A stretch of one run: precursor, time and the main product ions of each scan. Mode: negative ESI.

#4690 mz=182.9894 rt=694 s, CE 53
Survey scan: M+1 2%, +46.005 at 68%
peak_mz	68.9959	112.9871
I(rel)	100	24

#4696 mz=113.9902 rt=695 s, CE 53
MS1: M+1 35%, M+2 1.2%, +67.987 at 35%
peak_mz	51.1914	85.3782
I(rel)	69	100

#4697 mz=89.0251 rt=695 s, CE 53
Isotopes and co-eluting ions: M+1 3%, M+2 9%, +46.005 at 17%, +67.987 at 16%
peak_mz	56.9367	71.0141	85.1037	87.0096	89.0251
I(rel)	2	3	2	2	100

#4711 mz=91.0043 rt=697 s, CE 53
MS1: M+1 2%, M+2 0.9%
peak_mz	51.0171	55.3219	72.1877	87.4261
I(rel)	84	89	98	100

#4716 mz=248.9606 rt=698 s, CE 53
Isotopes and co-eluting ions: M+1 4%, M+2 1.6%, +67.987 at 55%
peak_mz	56.0110	112.9868	113.9906	150.0384
I(rel)	52	76	100	74

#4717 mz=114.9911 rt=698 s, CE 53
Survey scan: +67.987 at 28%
peak_mz	50.4930	60.1559	91.9892	93.3225	100.7976
I(rel)	42	65	100	49	56

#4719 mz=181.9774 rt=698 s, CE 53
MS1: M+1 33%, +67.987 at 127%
peak_mz	64.0933	91.9897	113.9904	134.8945
I(rel)	23	100	50	25

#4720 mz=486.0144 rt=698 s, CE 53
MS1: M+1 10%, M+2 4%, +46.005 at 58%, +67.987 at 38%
peak_mz	91.9914	128.0362	150.0189	160.0081	167.0450	181.9909	199.0174	304.0522	418.0317	486.0143
I(rel)	100	40	30	27	40	66	34	57	27	61

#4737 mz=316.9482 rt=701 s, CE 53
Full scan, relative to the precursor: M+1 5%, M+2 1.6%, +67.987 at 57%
peak_mz	91.9905	112.9870	158.9241	195.0995	196.0754
I(rel)	100	48	27	27	25

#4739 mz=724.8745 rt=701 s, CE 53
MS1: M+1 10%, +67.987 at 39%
peak_mz	84.9915	91.9905	112.9871	165.0735	403.2391	452.9233	458.8176	510.2826	520.9064	588.8964
I(rel)	7	20	100	7	7	13	7	7	10	16

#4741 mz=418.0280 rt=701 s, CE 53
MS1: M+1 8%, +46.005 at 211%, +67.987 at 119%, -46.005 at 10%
peak_mz	78.9989	94.9918	231.7815	251.1911	350.0418	362.0541
I(rel)	68	77	72	69	93	100

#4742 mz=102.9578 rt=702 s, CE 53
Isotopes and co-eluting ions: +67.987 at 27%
peak_mz	65.4432
I(rel)	100

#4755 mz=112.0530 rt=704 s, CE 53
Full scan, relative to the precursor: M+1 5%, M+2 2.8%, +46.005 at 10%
peak_mz	58.7462	59.7096	65.1045	112.0530
I(rel)	3	3	4	100

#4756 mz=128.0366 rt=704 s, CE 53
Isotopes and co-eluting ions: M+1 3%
peak_mz	50.7420	78.8866	87.0166	109.6397	128.0368
I(rel)	10	11	11	12	100

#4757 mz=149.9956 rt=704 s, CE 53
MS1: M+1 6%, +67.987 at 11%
peak_mz	50.7838	59.2366	65.8921	72.0929	85.3692	91.7499	109.6856	131.1430
I(rel)	64	77	76	81	88	100	74	83

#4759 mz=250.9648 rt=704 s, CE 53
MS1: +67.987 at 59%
peak_mz	61.0755	68.9958	75.9172	91.9923	113.8418	165.2054	198.1709
I(rel)	14	23	17	100	17	17	18

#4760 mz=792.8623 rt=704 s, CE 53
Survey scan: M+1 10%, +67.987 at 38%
peak_mz	62.9740	91.9864	91.9915	112.9871	154.0810	183.8819	191.1631	215.0052
I(rel)	14	14	68	100	15	20	16	18

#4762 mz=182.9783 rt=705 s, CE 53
peak_mz	68.9959	112.9870
I(rel)	100	25

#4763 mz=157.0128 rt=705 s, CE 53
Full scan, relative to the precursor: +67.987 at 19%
peak_mz	58.3844	78.9597	89.0251	110.5702
I(rel)	14	16	100	16

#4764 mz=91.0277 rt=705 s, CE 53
peak_mz	56.8214
I(rel)	100

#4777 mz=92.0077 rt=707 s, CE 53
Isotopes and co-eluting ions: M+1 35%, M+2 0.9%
peak_mz	56.1641	64.2407	79.2945
I(rel)	78	95	100

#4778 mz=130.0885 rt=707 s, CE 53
peak_mz	61.9884	88.0414	90.0450	130.0890
I(rel)	100	41	11	35

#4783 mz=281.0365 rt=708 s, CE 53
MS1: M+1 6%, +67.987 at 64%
peak_mz	91.9891	91.9944	127.0522	145.0628	213.0499	240.2429
I(rel)	58	40	28	100	37	23

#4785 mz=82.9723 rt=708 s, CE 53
peak_mz	53.9679	60.8042
I(rel)	86	100

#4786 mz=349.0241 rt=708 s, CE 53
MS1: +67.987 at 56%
peak_mz	68.0035	74.0250	91.9915	110.9154	127.0526	145.0632	259.1756	301.8615
I(rel)	23	32	92	24	55	100	27	27

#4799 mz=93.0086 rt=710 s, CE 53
peak_mz	55.7739	61.5171	62.6789	63.8542	65.0147	79.0529	93.0105
I(rel)	64	77	64	72	100	66	99

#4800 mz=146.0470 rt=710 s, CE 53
peak_mz	85.0302	102.0572	128.0364	146.0474
I(rel)	38	100	50	61

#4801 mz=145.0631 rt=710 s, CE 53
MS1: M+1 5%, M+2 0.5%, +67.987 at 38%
peak_mz	86.9191	91.9909	102.0572	128.0369
I(rel)	24	100	100	30

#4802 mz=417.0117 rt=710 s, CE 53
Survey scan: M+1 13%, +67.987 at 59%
peak_mz	112.9881	127.0525	145.0631	242.8944
I(rel)	27	44	100	22

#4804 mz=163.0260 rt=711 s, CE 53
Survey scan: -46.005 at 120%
peak_mz	51.1466	51.1490	52.6065	58.5705	60.0251	64.1035	65.7450	72.1218
I(rel)	69	71	85	80	79	99	81	100

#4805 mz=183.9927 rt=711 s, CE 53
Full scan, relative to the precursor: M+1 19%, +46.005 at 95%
peak_mz	60.0742	68.9959	69.9994	91.9897	113.9902
I(rel)	12	100	50	17	22

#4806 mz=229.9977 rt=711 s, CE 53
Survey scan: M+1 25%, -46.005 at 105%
peak_mz	56.9842	68.9959	69.9992	100.9039	112.9868	113.9905
I(rel)	9	100	34	10	14	24

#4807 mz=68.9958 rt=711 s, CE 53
peak_mz	50.4975	51.0699	51.3492	52.4950	52.6906	58.0661	58.3511	63.6012	66.2248	66.2798
I(rel)	85	88	91	87	87	97	95	87	92	100

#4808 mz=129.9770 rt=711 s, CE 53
peak_mz	61.9883	87.8641	88.0415	106.9085
I(rel)	100	4	16	4

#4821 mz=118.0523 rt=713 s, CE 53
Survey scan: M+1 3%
peak_mz	51.5839	55.8690	65.5040	69.3484	71.5144	71.5280	72.0092	74.0250	106.5426	118.0524
I(rel)	6	6	6	6	6	6	60	100	7	32

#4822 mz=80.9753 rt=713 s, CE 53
peak_mz	70.4303
I(rel)	100

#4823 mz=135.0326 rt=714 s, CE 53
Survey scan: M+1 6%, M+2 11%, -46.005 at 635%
peak_mz	53.0360	53.8935	63.9201	65.0146	88.9156	89.0250	92.0263	135.0328
I(rel)	7	8	8	37	10	28	100	56

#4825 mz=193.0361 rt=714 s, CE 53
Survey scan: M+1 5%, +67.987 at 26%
peak_mz	59.0139	59.0718	71.0142	72.9934	74.1068	76.0049	85.0303	91.9891	91.9939	113.0270
I(rel)	94	45	72	100	43	48	54	73	61	46

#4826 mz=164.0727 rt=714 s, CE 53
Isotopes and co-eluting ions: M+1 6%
peak_mz	65.0190	72.0094	91.9900	147.0465
I(rel)	58	88	78	100

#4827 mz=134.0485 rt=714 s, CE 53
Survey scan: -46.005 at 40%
peak_mz	92.0264	94.1203	104.9549	107.0379	134.0492
I(rel)	16	14	15	30	100

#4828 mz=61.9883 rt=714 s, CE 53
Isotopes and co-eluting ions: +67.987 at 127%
peak_mz	56.9627	61.9884
I(rel)	1	100

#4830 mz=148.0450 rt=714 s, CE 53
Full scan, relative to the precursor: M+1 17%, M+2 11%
peak_mz	55.6073	57.3992	66.1326	67.7845	68.0769	69.5306	74.1476	91.9895	96.5679	98.7740
I(rel)	55	56	57	81	60	63	73	100	71	65

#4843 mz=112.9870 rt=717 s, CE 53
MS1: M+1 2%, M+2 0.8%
peak_mz	54.4749	68.9959	69.6079	74.3720	84.9913	112.9873
I(rel)	4	100	5	4	9	7

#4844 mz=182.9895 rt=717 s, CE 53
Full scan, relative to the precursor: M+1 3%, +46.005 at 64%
peak_mz	68.9959	112.9872
I(rel)	100	26

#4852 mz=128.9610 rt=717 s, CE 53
peak_mz	53.4976	74.1040	84.9438	86.4585	120.1613
I(rel)	82	79	100	100	82

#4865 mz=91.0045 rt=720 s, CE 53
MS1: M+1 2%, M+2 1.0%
peak_mz	51.9271	59.3223	61.9917	72.3381
I(rel)	69	80	77	100

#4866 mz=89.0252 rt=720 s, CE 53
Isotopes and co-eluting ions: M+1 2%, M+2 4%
peak_mz	51.3804	71.0140	73.7673	87.0093	89.0251
I(rel)	1	3	1	2	100

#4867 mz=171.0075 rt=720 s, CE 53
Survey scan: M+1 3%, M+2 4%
peak_mz	78.9595	171.0077
I(rel)	100	5

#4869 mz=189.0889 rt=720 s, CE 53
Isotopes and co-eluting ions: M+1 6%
peak_mz	61.9883	74.0251	94.0325	97.0419	101.0731	104.0373	122.0806	145.0636
I(rel)	100	20	7	17	18	8	6	37

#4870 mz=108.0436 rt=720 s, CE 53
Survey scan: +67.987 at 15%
peak_mz	56.0372	61.9883	63.9625	70.0687	75.0132	77.0288	83.1047	91.9924	108.0439
I(rel)	12	21	62	13	51	100	15	18	49

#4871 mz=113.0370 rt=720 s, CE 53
peak_mz	68.9959	113.0373
I(rel)	100	4

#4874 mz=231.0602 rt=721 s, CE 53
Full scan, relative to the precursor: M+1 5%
peak_mz	68.9959	72.0093	74.0251	76.9982	91.9919	104.0365
I(rel)	51	51	100	26	38	95

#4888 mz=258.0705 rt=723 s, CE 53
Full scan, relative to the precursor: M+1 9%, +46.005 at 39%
peak_mz	85.9810	91.9907	131.1224	174.9352	209.9036
I(rel)	83	84	100	99	88

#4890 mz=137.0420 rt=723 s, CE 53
peak_mz	58.9600	74.0243	92.0485	119.0185	133.8235	137.0420
I(rel)	6	15	100	24	7	51

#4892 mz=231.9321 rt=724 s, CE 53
peak_mz	54.5056	80.0958	99.9271	115.9219
I(rel)	15	17	100	20

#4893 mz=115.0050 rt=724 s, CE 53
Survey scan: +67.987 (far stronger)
peak_mz	60.0755	61.9405	63.0852	71.0142	91.9882	91.9941
I(rel)	41	47	51	96	100	93

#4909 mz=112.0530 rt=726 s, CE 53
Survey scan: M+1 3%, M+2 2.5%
peak_mz	50.7021	61.5071	69.4399	82.3702	89.6027	112.0532
I(rel)	2	3	2	3	3	100

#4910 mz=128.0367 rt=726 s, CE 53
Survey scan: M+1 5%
peak_mz	50.9724	52.9427	56.1605	56.8813	57.1307	60.6322	65.7790	74.4662	101.6306	128.0369
I(rel)	7	7	7	7	6	7	7	10	9	100

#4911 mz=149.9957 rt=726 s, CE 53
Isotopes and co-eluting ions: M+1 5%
peak_mz	67.9695	79.9634	91.9923	104.0147	105.9778	149.9957
I(rel)	52	54	100	62	70	65

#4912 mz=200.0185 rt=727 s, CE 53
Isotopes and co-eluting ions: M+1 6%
peak_mz	58.0423	71.0140	88.0412	91.9891	91.9938	132.0315	181.9086
I(rel)	20	27	100	26	27	92	26

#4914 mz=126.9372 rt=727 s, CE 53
peak_mz	82.9466	91.9884	91.9930
I(rel)	100	28	32

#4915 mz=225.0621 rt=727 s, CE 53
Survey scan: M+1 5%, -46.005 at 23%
peak_mz	91.9879	91.9929	95.9643	173.9565
I(rel)	61	100	55	67

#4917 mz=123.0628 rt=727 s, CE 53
peak_mz	56.0275	77.0288	80.9645	91.9895
I(rel)	32	42	27	100

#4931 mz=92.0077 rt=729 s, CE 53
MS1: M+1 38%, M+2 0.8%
peak_mz	55.6403
I(rel)	100

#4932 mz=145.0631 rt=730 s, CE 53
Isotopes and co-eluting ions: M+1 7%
peak_mz	54.6068	63.2151	68.1929	88.0415	95.4780	96.1784	101.0735	106.4129	145.0636
I(rel)	43	56	62	67	60	49	100	58	91

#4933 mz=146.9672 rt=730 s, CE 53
peak_mz	61.1511	61.9883	62.2005	77.8140	91.9905	120.6670	127.4397
I(rel)	3	100	3	4	5	5	4

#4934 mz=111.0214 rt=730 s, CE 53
peak_mz	61.8621	63.7069	76.6667	78.9594	86.5091	91.9897	111.0211
I(rel)	4	5	5	100	5	23	26

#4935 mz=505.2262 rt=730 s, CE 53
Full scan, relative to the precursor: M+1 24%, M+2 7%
peak_mz	73.0410	99.0575	130.0638	135.9183	222.8263	505.2247
I(rel)	56	33	39	31	31	100

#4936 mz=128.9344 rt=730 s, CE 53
peak_mz	79.0908	84.9438	91.9908	101.0996
I(rel)	23	100	46	25

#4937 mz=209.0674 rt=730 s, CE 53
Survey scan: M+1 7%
peak_mz	51.8152	58.7563	58.7597	61.2154	68.8224	77.3314	80.0178	92.0066	149.6024	151.4311
I(rel)	79	95	80	95	90	92	85	93	100	90

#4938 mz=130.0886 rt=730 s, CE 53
peak_mz	52.9059	61.9884	88.0412	91.9925	111.8710	130.0887
I(rel)	14	100	26	21	17	34

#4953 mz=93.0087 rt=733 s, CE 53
peak_mz	58.8897	60.9977	67.9269	93.0104
I(rel)	70	68	78	100

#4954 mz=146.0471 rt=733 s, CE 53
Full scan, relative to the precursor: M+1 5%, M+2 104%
peak_mz	53.9032	65.9384	91.9914	102.0573	128.0367
I(rel)	35	38	91	100	50

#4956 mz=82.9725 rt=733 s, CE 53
peak_mz	66.5984	66.9595	68.4501	69.2208	70.7481	73.4916
I(rel)	83	100	81	100	86	90

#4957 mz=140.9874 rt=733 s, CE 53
peak_mz	58.9277	59.6807	68.7194	69.8547	70.3765	70.8719	87.5158	88.7594	91.1443	124.1569
I(rel)	91	77	78	97	76	82	91	88	84	100

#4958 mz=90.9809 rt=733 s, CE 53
peak_mz	63.7431	66.7414	70.3707
I(rel)	100	90	95

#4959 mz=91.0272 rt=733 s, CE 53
peak_mz	53.6500	85.5074
I(rel)	100	95

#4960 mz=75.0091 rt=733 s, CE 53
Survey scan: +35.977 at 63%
peak_mz	52.3019	53.9772	60.6378	64.1318	75.0092
I(rel)	14	13	14	13	100

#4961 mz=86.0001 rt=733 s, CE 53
peak_mz	51.2650	63.9368	65.2268	70.4233	86.0002
I(rel)	23	24	23	25	100

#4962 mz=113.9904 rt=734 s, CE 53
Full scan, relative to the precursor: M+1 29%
peak_mz	51.8244	53.8456	54.2378	55.2845	56.4461	68.9958	104.2170
I(rel)	72	85	68	90	83	100	82

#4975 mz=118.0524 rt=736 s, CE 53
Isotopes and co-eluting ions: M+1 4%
peak_mz	50.8350	57.7231	58.7774	58.8673	72.0092	74.0250	118.0527
I(rel)	4	5	5	5	53	100	35

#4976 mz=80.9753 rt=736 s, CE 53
peak_mz	52.0636	71.4923	73.7908
I(rel)	99	100	95

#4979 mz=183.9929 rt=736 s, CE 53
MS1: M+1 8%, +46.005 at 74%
peak_mz	68.9959	69.9993	77.9974	113.9906	140.1277	158.1053
I(rel)	100	54	11	18	10	12

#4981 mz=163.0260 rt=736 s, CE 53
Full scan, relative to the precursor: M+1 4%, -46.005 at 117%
peak_mz	56.6900	63.3957	65.6894	91.9897	91.9946	120.4525	138.2555
I(rel)	41	44	46	100	58	56	51

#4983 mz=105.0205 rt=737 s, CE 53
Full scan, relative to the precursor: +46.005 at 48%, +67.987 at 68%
peak_mz	59.0139	91.9887	91.9939	105.0205
I(rel)	91	48	37	100

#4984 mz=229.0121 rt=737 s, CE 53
peak_mz	68.9959	78.9595	112.9872	182.9898
I(rel)	100	8	28	8

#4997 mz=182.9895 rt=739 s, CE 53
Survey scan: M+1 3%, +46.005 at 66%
peak_mz	68.9959	112.9871
I(rel)	100	24

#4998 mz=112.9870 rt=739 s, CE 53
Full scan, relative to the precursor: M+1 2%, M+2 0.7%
peak_mz	68.9959	112.9870
I(rel)	100	3

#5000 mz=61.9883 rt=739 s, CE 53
peak_mz	61.9884
I(rel)	100

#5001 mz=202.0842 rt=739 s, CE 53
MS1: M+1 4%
peak_mz	54.9028	88.0410	112.9051	134.8364
I(rel)	15	100	17	18

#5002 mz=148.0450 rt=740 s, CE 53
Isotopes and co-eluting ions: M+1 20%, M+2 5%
peak_mz	52.6911	53.9029	56.6333	71.0094	79.1334	85.5314	98.6791	104.5548
I(rel)	68	62	94	79	83	78	100	94

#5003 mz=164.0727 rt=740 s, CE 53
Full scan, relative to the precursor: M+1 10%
peak_mz	59.0386	72.0091	92.9356	164.0732
I(rel)	46	89	56	100

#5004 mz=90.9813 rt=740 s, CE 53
peak_mz	53.1242	54.8970	86.5090
I(rel)	79	80	100

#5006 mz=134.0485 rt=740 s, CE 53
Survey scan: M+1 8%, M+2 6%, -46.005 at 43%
peak_mz	92.0265	107.0377	116.0085	134.0484
I(rel)	20	65	52	100

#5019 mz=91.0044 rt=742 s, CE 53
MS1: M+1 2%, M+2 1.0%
peak_mz	55.6777
I(rel)	100

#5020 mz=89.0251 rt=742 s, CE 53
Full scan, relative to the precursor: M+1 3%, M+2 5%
peak_mz	50.6147	51.5258	55.4051	63.6160	65.5792	71.0142	87.0094	89.0252
I(rel)	1	1	1	1	1	2	2	100

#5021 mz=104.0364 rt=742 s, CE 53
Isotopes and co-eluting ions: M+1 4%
peak_mz	72.0093	74.0250	104.0366
I(rel)	59	100	58

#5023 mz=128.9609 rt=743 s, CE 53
peak_mz	57.4940	64.8939	84.9437	91.9910	92.6741	119.6556
I(rel)	19	22	100	64	20	23

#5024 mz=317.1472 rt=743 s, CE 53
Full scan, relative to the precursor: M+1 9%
peak_mz	78.8931	88.0411	101.0732	257.7455
I(rel)	39	100	54	51

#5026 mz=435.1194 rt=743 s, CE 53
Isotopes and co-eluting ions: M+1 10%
peak_mz	189.0993	196.7978	389.9351	435.1229
I(rel)	79	79	85	100

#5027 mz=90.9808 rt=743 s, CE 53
peak_mz	58.8065	63.6599	67.8941	74.3548
I(rel)	98	89	100	98

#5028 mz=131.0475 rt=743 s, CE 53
peak_mz	67.8552	69.4087	73.4941	77.1983	87.0481	97.8136	111.0161	114.0213
I(rel)	61	58	65	65	88	70	68	100

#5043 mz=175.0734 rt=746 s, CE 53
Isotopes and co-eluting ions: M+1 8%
peak_mz	55.5906	60.8704	87.0097	88.0411	145.0637
I(rel)	15	18	26	100	50

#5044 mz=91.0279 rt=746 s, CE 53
peak_mz	55.5612	55.8196	58.5583	71.8072	79.5266	82.5901	84.7851	88.3753
I(rel)	100	90	80	97	89	97	76	77

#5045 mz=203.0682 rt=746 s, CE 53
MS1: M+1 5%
peak_mz	56.9285	59.8878	69.9064	74.0251	91.0413	128.0372	141.9387	179.2091	185.0576
I(rel)	36	35	35	100	36	59	38	40	43

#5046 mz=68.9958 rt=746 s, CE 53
peak_mz	50.0230	51.1869	54.0883	58.4328
I(rel)	74	74	86	100

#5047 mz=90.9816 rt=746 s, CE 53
peak_mz	56.8272	57.7114	65.3278
I(rel)	100	81	86

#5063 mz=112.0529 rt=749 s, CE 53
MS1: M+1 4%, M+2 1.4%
peak_mz	63.6478	73.8238	74.5225	80.2041	85.6792	91.9917	103.0821	112.0532
I(rel)	2	2	2	2	2	2	2	100

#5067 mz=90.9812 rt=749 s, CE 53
peak_mz	60.0012	76.5488
I(rel)	100	75

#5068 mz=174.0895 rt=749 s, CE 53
peak_mz	52.7017	61.9886	65.3629	74.2076	121.0571	131.0843
I(rel)	6	18	7	8	9	100

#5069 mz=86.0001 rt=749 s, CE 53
peak_mz	53.7077	65.8604	67.2422	68.5689
I(rel)	84	100	92	91

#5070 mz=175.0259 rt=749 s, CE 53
peak_mz	74.0250	87.0094	88.0411	91.9922	106.0589	117.0157	145.0635
I(rel)	9	19	100	19	8	8	40

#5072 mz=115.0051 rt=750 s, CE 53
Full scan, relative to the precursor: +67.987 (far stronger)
peak_mz	50.8215	69.9255	85.9018	90.9626
I(rel)	76	77	83	100

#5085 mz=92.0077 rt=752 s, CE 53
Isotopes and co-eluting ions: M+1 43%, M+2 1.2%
peak_mz	85.4208
I(rel)	100

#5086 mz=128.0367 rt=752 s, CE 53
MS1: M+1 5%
peak_mz	55.1225	55.3607	57.7413	67.5999	105.2338	116.6877	128.0368
I(rel)	5	5	5	5	6	7	100

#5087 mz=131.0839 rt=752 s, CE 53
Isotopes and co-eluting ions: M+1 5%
peak_mz	59.9294	70.0961	91.9897	114.0207	131.0839
I(rel)	11	13	16	21	100

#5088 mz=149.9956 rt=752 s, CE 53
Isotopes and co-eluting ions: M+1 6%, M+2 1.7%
peak_mz	62.9542	91.9902	96.0231	96.8633
I(rel)	44	100	45	50

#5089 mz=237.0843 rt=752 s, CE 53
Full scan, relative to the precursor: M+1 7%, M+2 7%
peak_mz	61.9883	91.9924
I(rel)	100	5

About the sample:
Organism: Mus musculus
MS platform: Thermo Q Exactive Orbitrap
Preparation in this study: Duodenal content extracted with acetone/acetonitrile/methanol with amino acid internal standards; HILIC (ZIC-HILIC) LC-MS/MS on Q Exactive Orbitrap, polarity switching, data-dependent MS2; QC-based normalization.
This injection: treatment: vehicle (saline); material: duodenum intestinal content; time: 4 h after injection; chromatography: HILIC; Merck SeQuant ZIC-HILIC (150 x 2.1 mm, 5 µm); treatment group: Vehicle
Title: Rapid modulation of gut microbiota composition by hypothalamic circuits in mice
